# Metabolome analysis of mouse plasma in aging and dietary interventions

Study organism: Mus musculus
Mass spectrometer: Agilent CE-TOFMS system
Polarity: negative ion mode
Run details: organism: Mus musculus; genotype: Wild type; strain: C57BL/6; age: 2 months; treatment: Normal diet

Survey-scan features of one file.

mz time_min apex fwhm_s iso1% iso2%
59.608 23.04 1.5e4 5 - -
59.979 23.04 1.5e4 5 - -
60.184 23.07 6.8e3 25 - -
92.269 23.09 3.4e3 7 - -
118.958 23.09 1.7e3 9 - -
92.218 23.10 4.1e3 5 - -
118.426 23.10 1.8e3 5 - -
137.048 23.10 1.8e3 45 - -
60.519 23.11 4.1e3 5 - -
61.454 23.11 1.8e3 5 - -
120.274 23.12 5.4e3 5 - -
118.502 23.12 2.0e3 5 - -
194.984 23.12 1.9e3 14 - -
124.039 23.12 1.6e3 5 - -
123.990 23.13 1.8e3 10 - -
118.742 23.13 1.7e3 10 - -
58.946 23.16 4.5e3 7 - -
60.618 23.18 3.5e3 12 - -
77.999 23.18 3.3e3 5 - -
61.204 23.18 2.2e3 3 - -
60.166 23.19 7.2e3 19 - -
92.358 23.19 2.8e3 7 - -
58.847 23.20 4.0e3 5 - -
60.374 23.21 4.6e3 5 - -
60.469 23.21 4.2e3 6 - -
92.191 23.22 5.1e3 7 - -
124.035 23.22 1.8e3 5 - -
118.933 23.22 1.7e3 5 - -
294.982 23.22 1.6e3 77 - -
61.454 23.23 1.9e3 8 - -
58.820 23.24 4.1e3 4 - -
120.173 23.26 7.5e3 10 - -
120.434 23.26 4.2e3 5 - -
61.536 23.26 1.8e3 7 - -
58.941 23.27 4.5e3 7 - -
92.520 23.27 1.9e3 7 - -
121.573 23.27 1.6e3 3 - -
60.731 23.28 3.2e3 7 - -
123.989 23.28 1.9e3 5 - -
60.998 23.29 1.8e4 31 - -
144.991 23.29 1.7e3 4 - -
119.924 23.30 7.0e3 5 - -
118.869 23.30 1.6e3 7 - -
121.317 23.31 2.0e3 7 - -
91.036 23.31 1.8e3 5 - -
120.370 23.32 4.6e3 4 - -
120.971 23.32 2.5e3 6 - -
124.040 23.32 1.7e3 9 - -
61.090 23.33 3.2e3 3 - -
61.208 23.33 2.3e3 7 - -
118.350 23.33 2.0e3 7 - -
61.436 23.33 1.8e3 9 - -
137.048 23.34 1.9e3 8 - -
118.641 23.34 1.7e3 5 - -
59.676 23.36 1.3e4 7 - -
60.274 23.36 5.6e3 7 - -
118.679 23.36 1.7e3 5 - -
59.518 23.37 1.9e4 5 - -
60.691 23.37 3.1e3 5 - -
123.993 23.37 1.8e3 9 - -
59.778 23.39 1.0e4 8 - -
60.392 23.39 4.6e3 4 - -
117.959 23.39 1.6e3 5 - -
92.246 23.40 3.5e3 7 - -
118.895 23.40 1.7e3 7 - -
120.632 23.41 3.3e3 3 - -
61.308 23.41 2.1e3 5 - -
60.681 23.42 3.2e3 5 - -
77.022 23.42 2.1e3 7 - -
92.162 23.43 5.3e3 9 - -
118.495 23.43 1.8e3 6 - -
92.133 23.44 9.5e3 10 - -
60.654 23.44 3.2e3 5 - -
124.035 23.44 1.6e3 7 - -
59.693 23.46 1.3e4 5 - -
60.184 23.46 6.6e3 13 - -
92.191 23.46 4.3e3 19 - -
118.363 23.46 1.9e3 5 - -
118.578 23.46 1.8e3 4 - -
119.516 23.47 1.8e4 5 - -
59.841 23.47 8.8e3 7 - -
59.979 23.48 1.5e4 3 - -
60.365 23.48 5.0e3 7 - -
120.357 23.48 4.8e3 8 - -
118.040 23.48 2.0e3 5 - -
120.332 23.49 4.8e3 6 - -
58.607 23.50 3.4e3 4 - -
121.278 23.50 2.2e3 7 - -
106.021 23.52 1.8e3 9 - -
60.392 23.53 4.6e3 7 - -
61.254 23.53 2.1e3 6 - -
61.555 23.53 1.6e3 8 - -
92.269 23.54 3.7e3 5 - -
120.173 23.56 7.5e3 7 - -
61.094 23.56 3.0e3 5 - -
60.500 23.58 3.9e3 4 - -
120.991 23.59 2.4e3 5 - -
77.023 23.60 2.0e3 3 - -
123.994 23.61 2.0e3 7 - -
118.287 23.61 1.9e3 5 - -
